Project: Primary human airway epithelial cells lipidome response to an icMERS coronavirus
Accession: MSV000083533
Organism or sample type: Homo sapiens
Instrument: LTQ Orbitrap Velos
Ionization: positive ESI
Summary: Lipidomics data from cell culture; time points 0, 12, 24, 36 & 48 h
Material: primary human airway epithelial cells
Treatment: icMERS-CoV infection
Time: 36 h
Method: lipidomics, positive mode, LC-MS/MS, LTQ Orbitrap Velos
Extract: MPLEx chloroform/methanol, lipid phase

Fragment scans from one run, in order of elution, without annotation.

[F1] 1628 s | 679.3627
184.026 = 100 / 184.992 = 25 / 351.266 = 80 / 352.308 = 15 / 567.581 = 12
568.397 = 9 / 580.641 = 9 / 581.508 = 7 / 595.366 = 13 / 606.353 = 6
620.395 = 10 / 621.398 = 31 / 622.536 = 23 / 634.495 = 6 / 637.427 = 7
644.548 = 10 / 645.401 = 6 / 647.938 = 7 / 661.691 = 20 / 662.450 = 70
663.524 = 41 / 671.655 = 7

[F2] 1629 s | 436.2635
117.057 = 3 / 207.146 = 4 / 208.236 = 3 / 297.236 = 10 / 323.089 = 4
324.939 = 3 / 351.249 = 32 / 391.346 = 5 / 401.262 = 16 / 417.718 = 6
418.389 = 30 / 419.317 = 100

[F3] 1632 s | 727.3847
146.982 = 37 / 184.074 = 9 / 399.281 = 3 / 521.418 = 6 / 522.420 = 4
543.401 = 100 / 543.494 = 19 / 544.405 = 58 / 544.499 = 6 / 606.553 = 5
613.270 = 3 / 628.539 = 5 / 667.396 = 9 / 668.411 = 5

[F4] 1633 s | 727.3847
543.590 = 12 / 544.526 = 5 / 606.970 = 5 / 628.710 = 19 / 629.630 = 7
643.447 = 8 / 667.524 = 100 / 668.560 = 57 / 669.532 = 16 / 708.798 = 4
709.561 = 15 / 710.548 = 4

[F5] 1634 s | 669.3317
181.026 = 16 / 245.094 = 7 / 283.109 = 11 / 313.120 = 26 / 339.171 = 3
369.183 = 97 / 501.145 = 4 / 557.207 = 52 / 613.269 = 100 / 669.331 = 49

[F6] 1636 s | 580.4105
496.429 = 100 / 524.488 = 21 / 525.286 = 17 / 534.417 = 4 / 562.497 = 9

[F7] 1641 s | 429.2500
117.102 = 6 / 193.154 = 7 / 207.143 = 12 / 208.996 = 11 / 221.189 = 14
233.180 = 6 / 307.321 = 7 / 309.323 = 20 / 310.361 = 5 / 311.300 = 6
318.975 = 59 / 325.354 = 9 / 341.080 = 100 / 351.285 = 21 / 359.163 = 5
369.369 = 21 / 371.396 = 5 / 372.262 = 13 / 373.259 = 75 / 401.413 = 7
411.267 = 56 / 412.339 = 7

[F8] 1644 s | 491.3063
343.374 = 3 / 351.350 = 6 / 361.376 = 6 / 371.304 = 11 / 400.433 = 5
403.318 = 5 / 406.390 = 6 / 407.370 = 5 / 417.381 = 8 / 431.405 = 11
432.375 = 5 / 433.470 = 11 / 435.370 = 19 / 445.495 = 7 / 448.434 = 5
449.467 = 6 / 455.378 = 9 / 456.398 = 3 / 473.371 = 100 / 474.354 = 20
475.262 = 5 / 483.088 = 21

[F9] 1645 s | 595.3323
252.123 = 8 / 340.086 = 9 / 341.097 = 11 / 371.378 = 8 / 439.420 = 8
457.439 = 31 / 465.390 = 12 / 477.446 = 10 / 499.266 = 9 / 510.450 = 18
511.340 = 8 / 532.210 = 7 / 535.414 = 31 / 537.352 = 40 / 538.387 = 7
539.358 = 16 / 550.491 = 8 / 551.540 = 11 / 559.488 = 8 / 560.456 = 11
577.439 = 100 / 578.259 = 87

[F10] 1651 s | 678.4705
184.044 = 100 / 566.570 = 4 / 618.586 = 3 / 620.559 = 4 / 660.545 = 14
661.530 = 36

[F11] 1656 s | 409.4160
122.978 = 4 / 140.145 = 100 / 195.198 = 11 / 231.256 = 3 / 251.242 = 4
287.308 = 16 / 321.297 = 5 / 327.304 = 9 / 334.397 = 3 / 347.347 = 4
349.347 = 10 / 351.265 = 17 / 353.388 = 10 / 363.366 = 6 / 373.413 = 10
374.338 = 3 / 391.336 = 98 / 392.378 = 23

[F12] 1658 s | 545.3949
323.288 = 10 / 337.418 = 7 / 339.230 = 10 / 351.255 = 11 / 412.376 = 8
425.387 = 9 / 427.385 = 9 / 441.350 = 9 / 458.420 = 8 / 459.312 = 15
467.409 = 13 / 471.356 = 11 / 483.337 = 8 / 485.400 = 23 / 487.403 = 14
501.378 = 11 / 509.473 = 17 / 510.413 = 10 / 513.202 = 13 / 527.437 = 100
528.400 = 25 / 536.768 = 9

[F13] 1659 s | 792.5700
605.687 = 18 / 606.694 = 23 / 607.693 = 100 / 608.634 = 3 / 657.590 = 4
707.597 = 10 / 716.314 = 13 / 717.430 = 7 / 733.618 = 4 / 774.568 = 13
775.613 = 4 / 783.648 = 6 / 784.280 = 6

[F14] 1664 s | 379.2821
123.119 = 4 / 149.088 = 3 / 209.228 = 3 / 235.259 = 4 / 259.285 = 3
291.309 = 6 / 301.341 = 6 / 303.323 = 3 / 319.391 = 8 / 321.308 = 9
323.369 = 11 / 333.399 = 8 / 334.393 = 5 / 335.297 = 6 / 343.418 = 9
351.313 = 3 / 361.366 = 100 / 362.178 = 12

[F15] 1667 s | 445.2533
131.071 = 12 / 207.112 = 36 / 219.138 = 6 / 221.142 = 100 / 223.079 = 19
231.171 = 8 / 233.190 = 6 / 237.139 = 70 / 309.192 = 70 / 323.204 = 11
325.299 = 21 / 327.232 = 36 / 341.229 = 12 / 349.238 = 14 / 367.229 = 17
385.365 = 7 / 389.290 = 36 / 409.436 = 6 / 426.461 = 6 / 427.352 = 64
428.298 = 6 / 429.169 = 76

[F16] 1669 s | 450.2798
207.088 = 100 / 311.256 = 3 / 337.185 = 5 / 414.116 = 4 / 415.253 = 55
431.368 = 4 / 432.442 = 15 / 433.356 = 23

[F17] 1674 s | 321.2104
123.148 = 6 / 137.168 = 4 / 177.129 = 5 / 195.207 = 4 / 197.210 = 4
205.129 = 6 / 207.249 = 6 / 209.172 = 12 / 211.098 = 5 / 217.227 = 13
219.259 = 6 / 221.275 = 4 / 237.292 = 9 / 239.297 = 7 / 243.170 = 8
261.307 = 6 / 263.299 = 9 / 275.309 = 12 / 279.278 = 4 / 285.300 = 9
303.184 = 100 / 304.366 = 7

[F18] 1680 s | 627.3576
297.251 = 6 / 299.215 = 7 / 345.286 = 44 / 367.345 = 5 / 371.324 = 5
433.438 = 6 / 457.482 = 5 / 473.399 = 7 / 507.427 = 16 / 551.560 = 7
553.636 = 6 / 564.146 = 6 / 567.398 = 15 / 568.505 = 10 / 569.430 = 22
582.596 = 7 / 583.540 = 5 / 591.441 = 6 / 608.868 = 9 / 609.675 = 70
610.324 = 100 / 610.959 = 10

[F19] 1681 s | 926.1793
107.086 = 3 / 115.075 = 3 / 149.132 = 21 / 159.117 = 3 / 167.143 = 13
177.127 = 4 / 340.005 = 100 / 570.159 = 3

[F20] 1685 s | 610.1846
149.045 = 15 / 167.055 = 5 / 221.084 = 23 / 239.095 = 15 / 281.051 = 11
285.010 = 26 / 299.062 = 22 / 344.977 = 5 / 355.070 = 100 / 400.985 = 10
415.036 = 10 / 418.996 = 7

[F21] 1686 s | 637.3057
184.073 = 6 / 337.024 = 6 / 393.086 = 14 / 469.118 = 4 / 525.180 = 35
581.242 = 100 / 637.304 = 15

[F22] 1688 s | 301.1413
133.151 = 5 / 140.080 = 9 / 149.157 = 5 / 175.157 = 6 / 181.215 = 4
191.171 = 5 / 203.137 = 8 / 213.191 = 9 / 217.219 = 13 / 227.273 = 4
240.246 = 31 / 243.274 = 18 / 245.213 = 19 / 259.173 = 10 / 270.330 = 27
271.334 = 18 / 272.237 = 6 / 273.296 = 7 / 282.297 = 24 / 283.225 = 100
284.301 = 14 / 292.145 = 9

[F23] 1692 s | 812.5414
184.147 = 5 / 207.985 = 73 / 454.320 = 7 / 605.657 = 96 / 627.608 = 44
645.648 = 6 / 714.679 = 37 / 725.616 = 100 / 727.445 = 5 / 753.807 = 6
794.622 = 8

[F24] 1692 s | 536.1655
117.070 = 8 / 149.045 = 50 / 167.055 = 16 / 221.084 = 9 / 223.064 = 10
225.043 = 5 / 239.095 = 7 / 281.051 = 52 / 299.062 = 100 / 326.965 = 5
341.018 = 8 / 344.976 = 23 / 359.029 = 15 / 395.315 = 3 / 415.037 = 39
417.858 = 4

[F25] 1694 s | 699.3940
370.244 = 9 / 511.454 = 22 / 569.353 = 15 / 570.927 = 8 / 578.720 = 12
579.591 = 23 / 584.610 = 23 / 594.703 = 8 / 597.562 = 12 / 600.698 = 100
601.637 = 63 / 625.538 = 17 / 639.553 = 38 / 640.501 = 23 / 641.512 = 39
655.429 = 15 / 662.619 = 9 / 663.678 = 8 / 665.705 = 8 / 680.900 = 20
681.572 = 68 / 682.487 = 29

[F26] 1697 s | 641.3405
191.072 = 6 / 193.103 = 80 / 207.171 = 5 / 295.171 = 10 / 297.192 = 8
313.152 = 65 / 323.280 = 4 / 397.247 = 11 / 399.280 = 22 / 400.415 = 4
401.285 = 100 / 501.334 = 31 / 503.377 = 10 / 519.274 = 7 / 521.319 = 41
543.614 = 4 / 563.369 = 4 / 623.509 = 11 / 624.374 = 8

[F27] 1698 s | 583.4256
301.213 = 8 / 389.331 = 10 / 409.294 = 8 / 460.490 = 8 / 495.462 = 16
497.437 = 27 / 498.475 = 100 / 499.472 = 18 / 509.445 = 11 / 523.461 = 18
525.508 = 27 / 526.440 = 12 / 527.321 = 39 / 538.415 = 19 / 540.806 = 20
541.410 = 59 / 546.726 = 9 / 547.562 = 12 / 548.406 = 8 / 564.425 = 22
565.428 = 97 / 566.437 = 66

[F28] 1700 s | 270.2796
111.027 = 5 / 127.137 = 8 / 139.124 = 4 / 158.200 = 3 / 193.209 = 5
210.162 = 10 / 224.271 = 10 / 228.233 = 7 / 235.296 = 7 / 252.179 = 100
253.243 = 39

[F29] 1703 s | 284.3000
171.191 = 4 / 172.199 = 4 / 186.221 = 7 / 214.200 = 7 / 224.229 = 4
228.241 = 5 / 248.265 = 24 / 266.246 = 100 / 267.157 = 10

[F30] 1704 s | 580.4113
496.419 = 100 / 497.389 = 7 / 524.405 = 11 / 525.273 = 9 / 562.476 = 13
